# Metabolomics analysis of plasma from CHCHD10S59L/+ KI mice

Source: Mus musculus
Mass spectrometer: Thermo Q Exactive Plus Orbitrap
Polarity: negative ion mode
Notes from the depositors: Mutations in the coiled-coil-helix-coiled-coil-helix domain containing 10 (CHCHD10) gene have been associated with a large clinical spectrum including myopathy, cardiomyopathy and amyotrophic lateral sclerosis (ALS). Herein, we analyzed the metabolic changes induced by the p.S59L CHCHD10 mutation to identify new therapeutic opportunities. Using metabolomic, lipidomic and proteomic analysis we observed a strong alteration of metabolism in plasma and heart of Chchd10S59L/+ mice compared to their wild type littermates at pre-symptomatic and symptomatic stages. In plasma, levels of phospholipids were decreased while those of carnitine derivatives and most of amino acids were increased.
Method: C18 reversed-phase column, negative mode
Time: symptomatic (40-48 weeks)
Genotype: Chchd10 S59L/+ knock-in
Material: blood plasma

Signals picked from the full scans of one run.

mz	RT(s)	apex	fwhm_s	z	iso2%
517.075	48	3.9e5	2	-	-
610.942	48	3.8e5	2	-	-
678.930	48	3.5e5	2	-	-
251.032	48	3.3e5	3	-	-
536.998	48	3.2e5	2	-	-
585.064	48	3.0e5	2	-	-
575.954	48	3.0e5	2	-	-
746.918	48	2.8e5	2	-	-
422.077	48	2.7e5	2	-	-
289.987	48	2.5e5	2	-	-
371.006	48	2.4e5	3	-	-
604.984	48	2.1e5	2	-	-
757.953	48	2.1e5	1	-	-
167.043	48	2.1e5	2	-	-
473.962	48	2.1e5	1	-	-
586.975	48	2.0e5	2	-	-
336.080	48	1.9e5	2	-	-
425.963	48	1.6e5	1	-	-
357.975	48	1.5e5	2	-	-
454.995	48	1.5e5	1	-	-
626.040	48	1.4e5	1	-	-
59.012	48	8.8e5	1	-	-
360.047	48	8.7e5	3	-	-
525.976	48	7.8e5	2	-	-
371.991	48	7.1e5	2	-	-
265.048	48	7.0e5	3	-	-
406.979	48	6.7e5	3	-	-
130.050	48	6.7e5	4	-	-
514.026	48	6.6e5	2	-	-
474.967	48	5.8e5	2	-	-
542.954	48	5.4e5	2	-	-
507.965	48	5.3e5	2	-	-
338.992	48	5.1e5	2	-	-
582.014	48	4.2e5	2	-	-
286.103	48	3.9e5	3	-	-
313.114	48	3.9e5	3	-	-
401.023	48	3.9e5	2	-	-
650.002	48	3.5e5	2	-	-
333.036	48	2.8e5	3	-	-
717.989	48	2.7e5	2	-	-
451.000	48	2.5e5	2	-	-
272.087	48	2.5e5	4	-	-
672.974	48	2.4e5	1	-	-
643.941	48	2.3e5	2	-	-
478.115	48	2.3e5	2	-	-
259.091	48	2.0e5	2	-	-
558.052	48	1.9e5	2	-	-
614.090	48	1.9e5	1	-	-
490.065	48	1.8e5	2	-	-
711.929	48	1.6e5	2	-	-
405.976	48	1.6e5	2	-	-
694.027	48	1.6e5	1	-	-
609.938	48	1.5e5	2	-	-
783.946	48	1.5e5	1	-	-
404.067	48	1.4e5	3	-	-
446.039	49	7.6e5	2	-	-
439.978	49	4.8e5	2	-	-
221.999	49	3.9e5	3	-	-
469.011	49	2.7e5	2	-	-
74.023	49	2.5e5	5	-	-
457.060	49	2.4e5	3	-	-
383.012	49	2.2e5	2	-	-
785.977	49	1.9e5	1	-	-
518.988	49	1.7e5	2	-	-
293.043	49	1.7e5	2	-	-
387.007	49	1.4e5	2	-	-
214.033	49	6.6e5	3	-	-
193.990	49	5.3e5	3	-	-
389.073	49	3.0e5	3	-	-
175.999	49	2.0e5	3	-	-
361.037	49	1.9e5	2	-	-
741.950	49	1.7e5	1	-	-
410.127	49	1.7e5	3	-	-
593.035	49	1.6e5	1	-	-
111.019	49	1.6e5	6	-	-
546.103	49	1.5e5	2	-	-
273.001	49	1.5e5	3	-	-
79.956	49	5.8e5	1	-	-
605.975	49	5.3e5	2	-	-
321.086	49	3.9e5	4	-	-
525.047	49	3.1e5	2	-	-
673.963	49	2.8e5	1	-	-
574.051	49	2.1e5	2	-	-
207.968	49	1.8e5	3	-	-
661.022	49	1.4e5	2	-	-
156.027	49	6.9e5	5	-	-
570.064	49	3.3e5	2	-	-
342.140	49	3.1e5	4	-	-
339.090	49	2.4e5	2	-	-
485.974	49	2.3e5	2	-	-
349.999	49	2.2e5	2	-	-
106.980	49	1.7e5	4	-	-
638.051	49	1.7e5	2	-	-
706.040	49	1.7e5	2	-	-
481.022	50	6.9e5	3	-	-
366.100	50	5.5e5	2	-	-
549.009	50	5.1e5	2	-	-
438.076	50	5.1e5	3	-	-
434.088	50	4.9e5	3	-	-
616.997	50	4.6e5	2	-	-
502.077	50	3.9e5	2	-	-
684.984	50	2.8e5	2	-	-
463.115	50	2.7e5	2	-	-
417.987	50	2.4e5	2	-	-
553.961	50	2.4e5	2	-	-
147.048	50	2.3e5	4	-	-
407.078	50	2.0e5	1	-	-
513.098	50	1.9e5	2	-	-
752.972	50	1.8e5	1	-	-
348.142	50	1.7e5	3	-	-
475.066	50	1.6e5	2	-	-
419.089	50	8.1e5	2	-	-
487.077	50	5.2e5	2	-	-
102.055	50	4.5e5	4	-	-
315.025	50	3.6e5	3	-	-
498.099	50	3.0e5	1	-	-
112.015	50	2.8e5	3	-	-
623.051	50	2.7e5	1	-	-
395.128	50	2.6e5	2	-	-
430.111	50	2.6e5	2	-	-
566.086	50	2.5e5	2	-	-
445.110	50	2.3e5	2	-	-
424.056	50	2.3e5	2	-	-
257.087	50	2.3e5	2	-	-
180.039	50	2.1e5	2	-	-
140.011	50	1.9e5	5	-	-
523.140	50	1.8e5	2	-	-
649.073	50	1.7e5	2	-	-
131.045	50	6.8e5	5	-	-
132.029	50	6.3e5	5	-	-
99.007	50	5.8e5	4	-	-
125.006	50	5.8e5	4	-	-
271.103	50	5.1e5	2	-	-
108.011	50	4.5e5	4	-	-
555.065	50	3.5e5	2	-	-
299.098	50	3.4e5	3	-	-
162.076	50	2.6e5	3	-	-
531.103	50	1.9e5	2	-	-
214.023	50	1.9e5	2	-	-
289.074	50	1.9e5	2	-	-
249.022	50	1.6e5	5	-	-
163.060	50	1.5e5	1	-	-
155.045	50	1.5e5	4	-	-
349.095	50	1.4e5	2	-	-
139.984	50	6.8e5	2	-	-
227.077	50	5.8e5	2	-	-
307.085	50	5.6e5	2	-	-
83.013	50	5.5e5	3	-	-
387.166	50	4.9e5	2	-	-
327.140	50	4.8e5	2	-	-
112.050	50	4.8e5	3	-	-
151.060	50	4.2e5	2	-	-
381.111	50	4.1e5	2	-	-
232.026	50	3.9e5	3	-	-
359.120	50	3.8e5	3	-	-
115.039	50	3.5e5	3	-	-
506.064	50	3.4e5	4	-	-
129.018	50	3.1e5	2	-	-
72.008	50	3.1e5	5	-	-
288.076	50	3.1e5	2	-	-
125.035	50	2.6e5	4	-	-
184.915	50	2.5e5	3	-	-
99.044	50	2.3e5	3	-	-
269.981	50	2.3e5	2	-	-
267.041	50	2.2e5	2	-	-
205.052	50	2.0e5	2	-	-
397.018	50	1.9e5	2	-	-
294.054	50	1.9e5	4	-	-
111.008	50	1.7e5	3	-	-
223.046	50	1.7e5	3	-	-
120.054	50	1.6e5	2	-	-
339.991	50	1.6e5	1	-	-
378.038	50	1.5e5	2	-	-
164.038	51	8.5e5	2	-	-
132.066	51	8.5e5	2	-	-
277.973	51	7.4e5	2	-	-
344.102	51	6.8e5	2	-	-
267.084	51	6.3e5	2	-	-
214.048	51	6.1e5	4	-	-
307.115	51	5.1e5	2	-	-
177.040	51	5.0e5	4	-	-
261.023	51	5.0e5	2	-	-
372.021	51	5.0e5	1	-	-
58.005	51	4.4e5	3	-	-
446.063	51	4.0e5	2	-	-
263.039	51	3.7e5	2	-	-
125.003	51	3.2e5	4	-	-
514.051	51	3.1e5	1	-	-
73.028	51	2.5e5	3	-	-
306.088	51	2.3e5	2	-	-
502.001	51	2.2e5	2	-	-
233.078	51	2.2e5	5	-	-
268.104	51	2.2e5	4	-	-
455.153	51	1.9e5	2	-	-
214.058	51	1.8e5	2	-	-
385.996	51	1.8e5	2	-	-
311.110	51	1.7e5	3	-	-
228.064	51	1.6e5	3	-	-
286.023	51	1.5e5	2	-	-
79.956	51	7.4e5	2	-	-
